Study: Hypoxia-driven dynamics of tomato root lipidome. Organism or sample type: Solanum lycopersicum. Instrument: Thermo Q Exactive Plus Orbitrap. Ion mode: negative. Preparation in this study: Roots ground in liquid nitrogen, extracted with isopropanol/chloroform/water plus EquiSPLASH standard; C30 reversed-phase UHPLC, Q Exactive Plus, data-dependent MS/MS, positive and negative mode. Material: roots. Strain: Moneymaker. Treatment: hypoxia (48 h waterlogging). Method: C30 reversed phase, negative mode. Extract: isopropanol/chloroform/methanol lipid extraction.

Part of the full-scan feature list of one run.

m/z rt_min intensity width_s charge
134.8935 13.87 2.0e5 12 -
133.9224 13.88 1.5e5 10 -
987.6266 13.89 7.7e4 13 -
136.8904 13.91 7.3e4 11 -
849.5503 13.93 1.8e5 8 1
113.0231 13.95 1.1e5 6 -
146.9220 13.96 9.0e4 4 -
112.9800 13.98 1.3e5 7 -
708.5462 13.98 1.1e5 7 -
112.9808 13.98 1.0e5 4 -
112.9452 13.98 1.1e5 4 -
158.9898 13.98 8.4e4 10 -
837.5737 13.98 8.4e4 7 1
766.5397 14.03 3.3e5 8 1
112.9454 14.03 1.1e5 5 -
686.4852 14.03 1.0e5 18 -
147.9201 14.03 6.5e4 23 -
786.5296 14.04 3.1e5 10 1
113.0227 14.05 1.4e5 6 -
113.9249 14.06 2.0e5 40 -
200.8582 14.06 5.9e4 16 -
226.9781 14.07 4.2e5 11 1
685.4818 14.07 2.5e5 21 -
112.9800 14.07 1.5e5 8 -
160.9174 14.07 7.9e4 26 -
697.4820 14.07 6.6e4 19 -
213.9102 14.07 6.3e4 19 1
112.9891 14.08 1.3e5 3 -
258.9008 14.09 1.5e5 18 -
158.9898 14.09 9.1e4 7 -
116.9195 14.10 5.3e5 41 -
117.9350 14.10 3.4e5 22 -
112.9440 14.10 1.0e5 3 -
113.9876 14.11 4.9e5 19 -
149.9358 14.11 3.3e5 36 -
133.9224 14.11 1.7e5 14 1
121.0282 14.11 1.6e5 64 -
145.9301 14.11 1.1e5 26 -
160.9782 14.11 7.2e4 36 -
112.9801 14.12 1.6e5 7 -
101.9323 14.12 1.3e5 40 -
158.9898 14.13 8.0e4 9 -
112.9803 14.17 1.3e5 8 -
113.0237 14.19 1.1e5 7 -
735.5187 14.23 4.6e5 15 1
146.9223 14.28 1.1e5 20 -
954.6599 14.29 2.1e5 12 1
149.9358 14.30 3.2e5 16 1
113.0231 14.32 1.1e5 6 -
702.5085 14.34 3.9e5 11 1
567.3824 14.34 1.7e5 11 1
778.5610 14.34 1.2e5 12 -
158.9898 14.34 7.5e4 6 -
766.5397 14.34 6.1e4 8 -
112.9800 14.35 1.4e5 6 -
773.5343 14.35 1.0e5 8 1
226.9781 14.39 2.8e5 11 -
112.9450 14.39 1.1e5 6 -
582.5106 14.40 6.5e4 12 -
112.9805 14.41 1.3e5 9 -
754.5397 14.43 3.8e5 9 1
799.5583 14.43 3.1e5 10 1
650.4982 14.43 6.6e4 7 -
146.9223 14.43 9.7e4 10 -
112.9803 14.44 1.4e5 7 -
112.9454 14.44 1.0e5 4 -
523.3560 14.45 6.3e4 10 -
411.3846 14.45 5.2e5 10 1
761.5344 14.45 1.7e5 12 1
113.0229 14.47 1.2e5 3 -
112.9442 14.48 8.8e4 3 -
112.9456 14.49 8.7e4 3 -
146.9222 14.50 8.9e4 2 -
602.3471 14.50 6.9e4 11 -
842.5921 14.50 2.2e5 12 1
113.0238 14.50 1.1e5 3 -
431.3531 14.51 5.8e4 14 -
601.3436 14.52 2.1e5 11 -
603.3404 14.52 1.3e5 12 1
149.9358 14.53 3.0e5 16 1
113.0231 14.59 1.3e5 8 -
112.9803 14.60 1.3e5 13 -
963.6266 14.61 2.3e5 11 1
825.5739 14.61 2.1e5 11 1
146.9224 14.61 1.0e5 7 -
787.5511 14.62 5.5e4 8 -
112.9444 14.63 1.1e5 4 -
788.5471 14.64 6.9e4 11 1
113.0231 14.65 1.3e5 3 -
587.4684 14.65 2.7e5 15 1
112.9807 14.67 1.5e5 5 -
112.9450 14.68 1.3e5 8 -
113.9249 14.70 1.9e5 8 -
112.9802 14.71 1.6e5 13 -
147.9201 14.71 7.4e4 73 -
113.0240 14.72 1.4e5 3 -
479.3744 14.77 8.3e4 13 -
173.9253 14.77 7.5e4 35 -
112.9809 14.78 1.4e5 8 -
257.9085 14.78 6.1e4 33 -
113.0231 14.81 1.5e5 13 -
989.6424 14.82 1.4e5 11 1
549.3682 14.82 8.0e4 12 -
127.0388 14.82 5.7e4 10 -
158.9899 14.83 1.1e5 29 -
149.9358 14.84 3.3e5 15 -
593.3519 14.84 1.8e5 15 1
121.0282 14.84 1.8e5 196 -
112.9803 14.84 1.7e5 12 -
271.0161 14.84 6.7e4 24 -
342.8551 14.84 6.3e4 21 -
261.9141 14.84 5.8e4 17 -
100.9245 14.85 1.4e5 8 1
690.5082 14.85 1.0e5 10 1
190.8876 14.85 7.4e4 27 -
160.8917 14.85 5.8e4 17 -
219.8782 14.87 1.6e5 30 -
113.9249 14.90 3.6e5 10 -
213.9102 14.90 1.3e5 12 -
112.9455 14.90 1.2e5 4 -
146.9206 14.90 1.2e5 10 -
210.9159 14.90 7.3e4 11 -
162.8924 14.90 7.0e4 25 -
303.8985 14.90 6.7e4 12 -
118.9352 14.90 6.6e4 12 -
160.9345 14.90 6.1e4 12 -
156.9800 14.91 4.4e5 16 1
189.9204 14.91 4.3e5 25 -
258.9008 14.91 3.5e5 9 -
142.9278 14.91 3.1e5 14 -
812.5453 14.91 3.0e5 9 1
133.9224 14.91 2.9e5 13 -
118.9229 14.91 2.8e5 12 -
222.8778 14.91 2.4e5 25 -
114.9327 14.91 2.1e5 15 -
101.9323 14.91 1.8e5 10 -
220.8770 14.91 1.8e5 24 -
112.9800 14.91 1.7e5 7 -
200.8582 14.91 1.5e5 8 -
216.8791 14.91 1.5e5 26 -
130.9277 14.91 1.2e5 15 -
160.9174 14.91 1.2e5 11 -
221.8784 14.91 9.5e4 28 -
218.8775 14.91 9.3e4 26 -
224.8799 14.91 8.9e4 30 -
199.8504 14.91 8.4e4 9 -
259.9007 14.91 8.0e4 9 -
134.9206 14.91 7.3e4 18 -
336.8557 14.91 6.6e4 9 1
188.8871 14.91 5.8e4 16 -
136.8904 14.91 5.8e4 10 -
294.9503 14.91 5.8e4 11 -
101.9400 14.91 5.6e4 20 -
131.9144 14.94 1.5e5 15 1
134.8934 14.95 1.6e5 11 -
145.9301 14.95 1.5e5 21 -
749.5343 14.95 1.3e5 11 1
127.0387 14.95 5.8e4 4 -
145.9256 14.95 5.6e4 23 -
770.5706 14.96 5.9e4 10 -
112.9444 14.97 1.2e5 3 -
158.9897 14.97 9.3e4 8 -
112.9804 14.99 1.7e5 10 -
158.9899 15.01 1.0e5 23 -
754.5396 15.02 1.4e5 11 1
112.9808 15.02 1.1e5 7 -
792.5765 15.03 2.0e5 12 1
112.9803 15.05 1.6e5 13 -
113.0235 15.07 1.5e5 13 -
112.9441 15.07 9.8e4 5 -
744.5465 15.08 5.9e4 24 1
113.0245 15.12 5.6e4 2 -
742.5399 15.12 4.9e5 24 1
857.6112 15.13 9.6e4 14 -
833.6013 15.14 9.6e4 11 1
856.6077 15.16 1.8e5 13 -
113.0230 15.16 1.2e5 8 -
989.6422 15.20 2.4e5 10 1
146.9223 15.20 1.0e5 40 -
814.5585 15.20 8.7e4 10 -
813.5755 15.20 7.9e4 10 -
583.4734 15.20 6.2e4 26 -
652.5138 15.21 3.6e5 11 1
584.5262 15.21 3.3e5 10 1
113.0239 15.23 1.2e5 5 -
698.5043 15.24 5.6e4 7 -
112.9802 15.25 1.4e5 11 -
134.8934 15.29 1.1e5 4 -
112.9449 15.32 9.9e4 7 -
623.5049 15.33 9.5e4 10 1
863.5661 15.34 5.5e4 9 1
180.9724 15.35 7.4e4 21 -
705.5128 15.36 6.6e4 8 1
197.9625 15.38 1.1e5 11 -
661.5057 15.38 6.3e4 7 1
977.6424 15.38 5.9e4 12 1
149.9358 15.40 3.7e5 33 -
112.9803 15.40 1.3e5 8 -
342.8552 15.40 1.3e5 13 -
341.8575 15.40 1.0e5 12 -
261.9142 15.40 9.6e4 14 -
294.9504 15.40 9.5e4 11 -
127.0388 15.41 6.1e4 13 -
146.9223 15.42 9.6e4 42 -
271.0161 15.43 5.8e4 16 -
280.8984 15.44 5.6e4 9 -
113.9249 15.45 2.9e5 17 -
113.0233 15.45 1.5e5 7 -
158.9680 15.45 5.6e4 16 -
259.9007 15.46 1.3e5 12 -
210.9160 15.46 8.6e4 12 -
201.8584 15.46 5.8e4 9 -
200.8582 15.49 2.2e5 11 -
256.9063 15.49 6.7e4 8 -
114.9327 15.50 1.7e5 31 -
100.9245 15.50 1.4e5 24 -
844.6077 15.51 1.9e5 13 1
699.4977 15.51 7.2e4 21 -
113.0232 15.54 1.5e5 5 -
158.9897 15.54 9.2e4 11 -
475.3794 15.54 9.1e4 11 1
814.6061 15.54 5.9e4 8 -
112.9454 15.56 1.3e5 13 -
158.9898 15.56 1.1e5 42 -
113.9876 15.57 5.3e5 25 -
112.9802 15.57 1.9e5 13 -
112.9805 15.60 1.7e5 7 -
750.5374 15.62 7.1e4 12 1
113.0227 15.64 1.2e5 2 -
738.5076 15.65 1.2e5 11 1
749.5344 15.66 1.6e5 13 -
112.9803 15.66 1.5e5 8 -
127.0388 15.68 5.7e4 17 -
113.0234 15.69 1.4e5 4 -
100.9245 15.69 1.1e5 4 -
642.5470 15.69 6.3e4 20 1
930.6600 15.70 1.9e5 12 1
768.5554 15.74 2.8e5 11 1
521.3406 15.76 5.5e4 12 1
149.9358 15.78 3.5e5 33 -
112.9451 15.83 1.4e5 13 -
160.8916 15.83 6.1e4 28 -
101.9323 15.86 1.9e5 9 -
113.9249 15.87 3.8e5 12 -
131.9144 15.88 1.3e5 35 -
547.3619 15.88 7.9e4 41 -
112.9802 15.90 1.8e5 23 -
158.9675 15.90 5.8e4 17 -
134.9206 15.91 7.4e4 15 -
133.9224 15.92 2.9e5 14 -
114.9327 15.92 2.3e5 17 -
112.9460 15.92 9.7e4 5 -
844.6076 15.94 2.3e5 13 1
173.9254 15.94 7.2e4 82 -
738.5506 15.96 8.0e4 12 1
589.4843 15.96 7.7e4 13 1
156.8938 15.97 5.8e4 18 -
826.5609 16.00 8.8e4 12 -
666.5295 16.02 1.4e5 11 -
856.6076 16.03 2.7e5 12 1
598.5419 16.03 1.6e5 11 1
712.5197 16.03 1.0e5 11 1
756.5558 16.04 6.6e4 10 1
667.5333 16.05 7.0e4 11 -
832.6078 16.07 2.2e5 13 1
794.5711 16.07 6.2e4 7 1
827.5939 16.07 8.7e4 10 -
117.9177 16.16 2.2e5 28 -
118.9229 16.18 3.2e5 29 -
145.9301 16.18 1.9e5 77 -
102.9305 16.18 6.5e4 59 -
127.0388 16.18 5.6e4 17 -
113.9249 16.19 3.6e5 3 -
133.9224 16.19 3.1e5 8 -
117.9177 16.19 2.5e5 6 -
112.9805 16.19 1.7e5 13 -
259.9007 16.19 1.5e5 41 -
101.9400 16.19 6.2e4 20 -
113.9249 16.22 4.0e5 4 -
535.4158 16.22 2.2e5 9 1
210.9159 16.22 1.2e5 68 -
101.9227 16.22 6.8e4 63 -
146.9225 16.22 6.5e4 4 -
100.9447 16.22 6.0e4 40 -
158.9675 16.22 5.7e4 13 -
112.9805 16.23 1.6e5 8 -
112.9447 16.23 1.4e5 4 -
156.9800 16.27 5.2e5 148 -
134.8934 16.27 4.3e5 14 -
816.5676 16.27 9.8e4 13 1
115.0387 16.27 5.6e4 352 -
212.8490 16.27 5.5e4 30 -
133.9224 16.28 3.3e5 11 -
136.8904 16.28 1.5e5 28 -
330.8570 16.28 8.3e4 39 -
501.3953 16.28 8.1e4 7 -
137.0233 16.28 6.8e4 237 -
227.9815 16.28 6.2e4 69 -
335.8562 16.28 5.8e4 40 -
135.8936 16.28 5.6e4 32 -
845.6116 16.29 7.0e4 10 1
112.9459 16.30 1.2e5 5 -
256.9062 16.30 7.7e4 40 -
200.8582 16.31 2.8e5 38 -
112.9802 16.31 1.8e5 15 -
336.8557 16.31 1.2e5 58 -
201.8584 16.31 6.5e4 33 -
113.9876 16.32 5.3e5 7 -
333.8560 16.33 8.2e4 42 -
338.8577 16.33 6.2e4 39 -
127.0388 16.35 5.8e4 11 -
213.9102 16.37 1.9e5 70 1
199.8504 16.37 8.4e4 62 -
146.9206 16.38 1.7e5 64 -
158.9896 16.38 8.4e4 8 -
101.9323 16.40 2.7e5 41 -
117.9177 16.40 2.6e5 39 -
127.0387 16.40 5.9e4 10 -
100.9245 16.41 2.2e5 29 -
158.9806 16.41 5.9e4 12 -
134.9206 16.42 9.4e4 41 -
114.9327 16.43 2.4e5 16 -
944.6755 16.43 6.0e4 10 1
130.9277 16.45 1.8e5 61 -
131.9144 16.45 1.7e5 43 -
303.8985 16.45 1.0e5 60 -
214.9088 16.47 7.3e4 46 -
756.5552 16.48 2.1e5 11 1
586.3810 16.48 8.8e4 9 1
158.9897 16.49 9.7e4 5 -
133.9224 16.50 3.2e5 14 -
113.0239 16.50 1.6e5 3 -
160.9344 16.50 7.9e4 62 -
146.9223 16.50 7.1e4 8 -
149.9358 16.51 3.3e5 31 -
585.3775 16.51 2.4e5 10 -
112.9804 16.51 1.8e5 10 -
517.3900 16.51 1.0e5 9 1
112.9447 16.52 1.3e5 9 -
134.8938 16.53 2.3e5 3 -
101.9400 16.53 5.8e4 18 -
112.9801 16.55 1.6e5 4 -
115.9150 16.55 5.5e4 4 -
115.9229 16.56 6.3e4 17 -
158.9674 16.57 5.7e4 21 -
100.9245 16.61 1.9e5 6 -
744.5557 16.61 5.4e4 10 1
113.9249 16.62 4.1e5 12 -
112.9801 16.62 1.7e5 7 -
334.8548 16.64 8.9e4 41 -
113.0230 16.65 2.0e5 9 -
131.9144 16.66 1.4e5 36 -
827.5902 16.66 8.0e4 10 -
197.9625 16.67 6.8e4 74 -
113.0240 16.70 1.0e5 3 -
113.9249 16.74 3.3e5 4 -
149.9357 16.75 2.9e5 8 -
257.9085 16.75 8.5e4 68 -
112.9803 16.77 1.6e5 12 -
112.9464 16.77 1.1e5 3 -
158.9897 16.77 9.9e4 16 -
113.0228 16.79 2.0e5 6 -
113.9875 16.83 5.3e5 40 -
113.9249 16.83 2.8e5 4 -
991.6581 16.83 1.0e5 9 1
158.9897 16.83 9.1e4 5 -
133.9224 16.84 2.6e5 8 -
112.9801 16.84 1.8e5 16 -
112.9448 16.84 1.8e5 5 -
271.0161 16.84 9.8e4 75 -
722.5557 16.84 9.5e4 8 -
756.5553 16.86 1.3e5 9 1
654.5682 16.86 6.3e4 11 -
134.8934 16.87 4.6e5 3 -
149.9358 16.90 3.4e5 47 -
113.0230 16.90 1.8e5 6 -
341.8575 16.90 7.8e4 14 -
294.9503 16.90 7.2e4 11 -
148.9177 16.90 6.1e4 189 -
248.9603 16.91 2.8e5 19 1
112.9459 16.91 1.4e5 5 -
130.9277 16.91 1.2e5 15 -
280.8984 16.91 6.7e4 9 1
158.9814 16.91 6.2e4 8 -
201.8584 16.93 6.5e4 14 -
749.4999 16.93 6.0e4 12 1
113.9249 16.96 3.2e5 12 -
937.5341 16.96 3.0e5 7 1
974.6245 16.96 2.4e5 12 1
136.8904 16.96 2.3e5 15 -
259.9007 16.96 1.4e5 13 1
928.6347 16.96 1.2e5 12 1
256.9063 16.96 6.7e4 12 -
637.5054 16.96 6.1e4 5 1
133.9224 16.96 2.6e5 7 -
261.9142 16.96 8.3e4 14 -
681.5122 16.97 1.0e5 8 1
112.9458 16.99 1.2e5 3 -
145.0859 16.99 7.8e4 355 -
849.5887 16.99 6.7e4 9 1
